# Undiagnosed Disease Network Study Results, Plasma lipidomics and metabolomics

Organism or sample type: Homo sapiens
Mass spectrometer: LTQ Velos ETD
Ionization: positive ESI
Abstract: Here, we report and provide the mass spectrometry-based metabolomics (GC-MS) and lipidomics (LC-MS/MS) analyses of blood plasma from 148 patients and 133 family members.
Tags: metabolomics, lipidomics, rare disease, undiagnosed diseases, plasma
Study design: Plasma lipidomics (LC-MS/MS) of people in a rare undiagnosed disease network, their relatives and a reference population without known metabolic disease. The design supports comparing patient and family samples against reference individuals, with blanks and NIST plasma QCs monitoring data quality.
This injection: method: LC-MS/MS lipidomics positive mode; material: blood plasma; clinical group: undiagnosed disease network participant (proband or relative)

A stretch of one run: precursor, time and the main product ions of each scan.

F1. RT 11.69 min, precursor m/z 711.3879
+ (below 4%) | 635.710 681.327 693.456 692.634 436.111 593.376 669.328 667.007 352.810 650.789 654.330 241.831 694.398 610.945 499.337 505.257 603.438 534.903 495.387
++ (4-15%) | 457.234 651.400 625.342 455.279 675.282 458.214
+++ (15-50%) | 454.201 626.313
++++ (above 50% of base peak) | 653.169

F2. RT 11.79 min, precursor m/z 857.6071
++ (4-15%) | 683.393 797.535 621.430 541.448 734.549 421.230 711.423 759.587 529.328 773.072 745.545 545.293 776.582 477.350 757.499 638.444 783.660 239.032 685.740 632.573 741.661 777.857 717.286 639.231
+++ (15-50%) | 821.152 721.635 741.025 772.444 839.583 775.575 798.827 800.087 739.276 812.925
++++ (above 50% of base peak) | 799.450 801.434

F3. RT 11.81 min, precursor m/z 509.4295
+ (below 4%) | 237.145 238.099 297.206 241.127 491.461
++ (4-15%) | 460.108 223.039 478.390 454.134 279.203 154.057 397.125
+++ (15-50%) | 356.300
++++ (above 50% of base peak) | 453.093

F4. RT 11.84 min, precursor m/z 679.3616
++ (4-15%) | 207.250 592.510 666.514 338.360 661.565 470.046 563.168
+++ (15-50%) | 623.278 619.363 530.451
++++ (above 50% of base peak) | 662.535 621.344

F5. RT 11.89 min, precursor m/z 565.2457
+ (below 4%) | 159.013 243.213 213.090 377.099
++ (4-15%) | 271.174 453.042 279.094 215.109 241.164
+++ (15-50%) | 335.114
++++ (above 50% of base peak) | 509.134

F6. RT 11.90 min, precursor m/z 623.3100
+ (below 4%) | 148.120 321.028 296.112 295.109 189.164 239.047 566.252 190.167 510.186 223.052 352.174 322.033 280.116 240.050
++ (4-15%) | 435.159 147.117 378.094 244.997 377.091
+++ (15-50%) | 434.157 433.153
++++ (above 50% of base peak) | 623.316

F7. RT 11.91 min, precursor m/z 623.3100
+ (below 4%) | 241.148 216.118 455.119
++ (4-15%) | 378.082 376.978 336.074 272.124 454.101 509.144 279.027 280.004 352.130 273.127 335.093 337.067 271.122 238.982 321.005 295.014 215.138 242.130 222.970 565.190 322.042 296.037 453.141 244.945 351.198 159.065
+++ (15-50%) | 566.176 511.087 510.135 435.072
++++ (above 50% of base peak) | 434.072 567.141 433.055

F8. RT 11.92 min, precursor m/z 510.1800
+ (below 4%) | 313.098 297.124 241.062 356.277 398.063 298.127 242.064 163.059 312.102 165.057 159.081
++ (4-15%) | 224.055 279.114 280.117 154.158 397.057
+++ (15-50%) | 223.052 238.080 453.122 454.125
++++ (above 50% of base peak) | 237.079 239.076

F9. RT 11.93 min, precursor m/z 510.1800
+ (below 4%) | 356.191 223.085 313.137 279.083 154.094 397.039 478.392 224.052 280.085 459.154
++ (4-15%) | 453.038 239.002 454.071 238.033 460.157
+++ (15-50%) | 236.988
++++ (above 50% of base peak) | 461.059

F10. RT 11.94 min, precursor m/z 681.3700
+ (below 4%) | 645.332 639.251 625.303 624.300 564.938 501.367 639.916 518.361 263.304 649.112 599.245 594.917 567.452 596.714 593.576 620.692 519.396 544.740
++ (4-15%) | 663.443 262.197 623.360 607.395 561.581 618.425 500.540
+++ (15-50%) | 621.398
++++ (above 50% of base peak) | 622.308

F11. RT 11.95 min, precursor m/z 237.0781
+ (below 4%) | 221.097 205.249 180.905 213.913 159.113 140.105 207.825 179.913 160.096 109.129 186.865
++ (4-15%) | 195.796 125.107 171.112 161.180 137.079 179.038 98.009 80.912 201.088 218.164 183.084
+++ (15-50%) | 219.222 105.109
++++ (above 50% of base peak) | 104.130

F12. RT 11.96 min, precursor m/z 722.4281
+ (below 4%) | 249.101 688.856 625.039 702.932 503.102 648.253 610.082
++ (4-15%) | 621.435 686.301 640.495 659.229 713.012 619.165 639.310 606.199 660.266 663.375 662.354 604.361 586.386 623.472 668.643 684.518 290.995 423.494 309.181 636.709 590.348 588.339
+++ (15-50%) | 704.322 637.389 664.492 602.422 661.519 184.019
++++ (above 50% of base peak) | 705.413

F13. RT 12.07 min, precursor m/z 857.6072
++ (4-15%) | 486.046 681.427 683.205 692.430 721.468 653.025 714.859 845.483 767.374 296.936 780.191 776.115 541.355 674.839 511.248 493.523 769.633 700.572 647.400 627.580
+++ (15-50%) | 797.345 799.609 839.495 825.487 798.819 821.417 775.267 801.463 813.020 716.171 771.487 772.725 794.572 429.424 741.272
++++ (above 50% of base peak) | 857.606

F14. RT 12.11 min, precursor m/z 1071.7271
++ (4-15%) | 414.971 682.677 987.273
+++ (15-50%) | 931.560 1014.240 327.048 933.223 930.498 1012.237 1027.134 827.300 953.283 871.122 956.039 938.065 975.688 557.270 1028.723 1011.593 876.942 773.283 901.401 541.525 643.362 770.284 942.830 1040.269
++++ (above 50% of base peak) | 1013.303 986.345 1053.363 997.711 989.228 755.652 990.902 771.333 935.334

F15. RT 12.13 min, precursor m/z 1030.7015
+ (below 4%) | 651.353 559.403 1014.102 215.088 343.188 539.345 625.445 411.288 900.860
++ (4-15%) | 669.452 773.359 901.515 753.505
+++ (15-50%) | 883.434 1013.452 327.244 557.244 865.454 429.287 643.380
++++ (above 50% of base peak) | 755.471 541.330 771.366

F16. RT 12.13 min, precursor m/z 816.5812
+ (below 4%) | 557.292 283.188 816.593 179.106 343.172 411.236 301.199 669.429 233.139 380.243
++ (4-15%) | 101.059 184.073 197.117 147.065
+++ (15-50%) | 429.248 111.044 129.054 541.372
++++ (above 50% of base peak) | 327.252 215.127

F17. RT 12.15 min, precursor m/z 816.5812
+ (below 4%) | 686.625 797.431 215.053 731.247 343.071 758.286 455.196 800.489 184.034
++ (4-15%) | 429.217 651.222 559.349
+++ (15-50%) | 557.142 669.220 327.158 798.583 687.352
++++ (above 50% of base peak) | 799.432 541.266

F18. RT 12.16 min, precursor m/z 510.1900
+ (below 4%) | 238.080 155.048 493.492 491.527 459.699 313.308 123.087 454.131 450.491 453.226 452.340 358.004 412.303 451.428
++ (4-15%) | 237.174 479.521 239.203 492.476
+++ (15-50%) | 154.087 461.068 478.460 357.260
++++ (above 50% of base peak) | 356.274

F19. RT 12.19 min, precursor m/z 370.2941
+ (below 4%) | 95.110 233.130 352.366 203.154 229.270 139.160 124.006 189.204 121.104 227.187 353.404 338.654 163.193 313.326 242.105 147.137 315.106 258.314 310.230 205.182
++ (4-15%) | 216.924 339.340 78.996
+++ (15-50%) | 154.121 199.082 98.098
++++ (above 50% of base peak) | 123.037

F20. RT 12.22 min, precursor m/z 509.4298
+ (below 4%) | 237.168 357.264 479.415 492.383 238.119 423.863 123.102 424.935
++ (4-15%) | 460.073 453.004 491.227 449.435
+++ (15-50%) | 478.355 154.172
++++ (above 50% of base peak) | 356.251

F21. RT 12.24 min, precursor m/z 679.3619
+ (below 4%) | 643.080 559.475 574.507 256.258 547.459 315.133 640.391 636.128 487.124 441.357 425.293 376.136 417.210 539.247
++ (4-15%) | 594.049 665.191 641.186 184.055 527.060 623.452 597.609 619.981 616.241 630.687 639.696 644.295 483.413 281.015 542.174 352.935 595.026
+++ (15-50%) | 661.223 620.839
++++ (above 50% of base peak) | 621.456 662.388 619.242

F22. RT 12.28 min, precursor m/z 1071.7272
+++ (15-50%) | 987.135 1033.623 901.386 898.417 1009.374 763.453 1034.846 952.552 970.048 851.465 559.518 935.942 1011.564 883.617 643.322 771.771 1014.363 943.211 831.029 1028.458 1057.541 755.574 998.207 809.435 990.493 621.206 953.334
++++ (above 50% of base peak) | 1053.670 955.215 1035.540 843.851 557.429 986.222 1013.219 1027.563 541.469

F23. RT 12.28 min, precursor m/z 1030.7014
+ (below 4%) | 539.286 669.419 301.199 233.138 325.166 753.393 497.306 771.408 265.182 625.366
++ (4-15%) | 101.059 755.493 283.190 557.294 643.367 179.106 411.236 147.065 343.175
+++ (15-50%) | 111.044 541.372 129.054 197.117
++++ (above 50% of base peak) | 327.252 215.128 429.248

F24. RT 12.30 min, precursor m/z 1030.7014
+ (below 4%) | 1012.195 559.224 215.092 772.499 687.421 651.488 882.006 343.171 539.386 650.540 625.378 473.128 411.221 900.370 667.788
++ (4-15%) | 669.397 773.499 901.494 753.460
+++ (15-50%) | 327.168 557.223 865.347 643.333 429.173
++++ (above 50% of base peak) | 755.412 541.277 771.370 883.432 1013.478

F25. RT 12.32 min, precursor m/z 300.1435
++ (4-15%) | 183.161 107.861 235.297 193.108 163.134
+++ (15-50%) | 208.176 106.046 268.063 132.842 200.142 257.084 254.263 241.124 226.167 199.103 80.968 271.946 264.257 257.886 261.789 243.177 218.189 245.140 218.798 237.207 272.772 259.108 96.940 111.076
++++ (above 50% of base peak) | 283.280 282.302 242.127

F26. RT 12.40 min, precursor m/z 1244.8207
+ (below 4%) | 753.401 301.201 669.418 325.164 307.154 497.307 857.496 151.111 233.138 625.360 221.079 771.415 969.619 133.101 135.080 883.533
++ (4-15%) | 101.059 643.368 283.190 755.492 557.295 411.237 179.107 539.285 343.174 147.065
+++ (15-50%) | 111.044 541.373 129.054 197.117
++++ (above 50% of base peak) | 215.127 327.252 429.248

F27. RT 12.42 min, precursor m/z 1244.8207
+ (below 4%) | 1115.583 625.405 987.697 773.525 539.270 839.525 411.210 455.294 901.519 559.426 651.383
++ (4-15%) | 865.348 967.464 753.447 669.478
+++ (15-50%) | 541.311 985.465 1097.570 771.349 643.325 327.224 1079.504 883.569 857.457 429.222 1227.538 557.231
++++ (above 50% of base peak) | 969.574 755.465

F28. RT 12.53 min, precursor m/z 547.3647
+ (below 4%) | 539.287 541.111 432.000 452.841 462.144 308.240 165.202 149.197 295.267 379.421
++ (4-15%) | 511.416 487.064 462.888 431.098 279.337 531.053 538.546 489.310 184.084 501.264 493.162 137.018 152.880 319.257 420.859 393.424 364.324 475.156 534.582 229.092
+++ (15-50%) | 528.613 417.119 435.352
++++ (above 50% of base peak) | 509.363 529.525 530.365

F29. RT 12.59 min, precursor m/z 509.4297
+ (below 4%) | 357.177 123.050 492.380 479.325 453.203 449.509 451.194 460.182 337.110 382.909 155.120
++ (4-15%) | 491.503
+++ (15-50%) | 154.042 478.390
++++ (above 50% of base peak) | 356.242

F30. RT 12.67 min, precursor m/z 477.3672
+ (below 4%) | 419.775 416.967 341.025 122.977 379.058 135.016 365.339 402.971 307.279 357.191 390.382 362.111 285.249 442.215 334.201 321.323 204.123 392.825 224.994 209.959 399.054 203.100 313.295 450.383 250.306 427.509 232.991 435.460
++ (4-15%) | 441.326 461.015 394.748 433.508 445.415
+++ (15-50%) | 459.406 418.781
++++ (above 50% of base peak) | 460.252
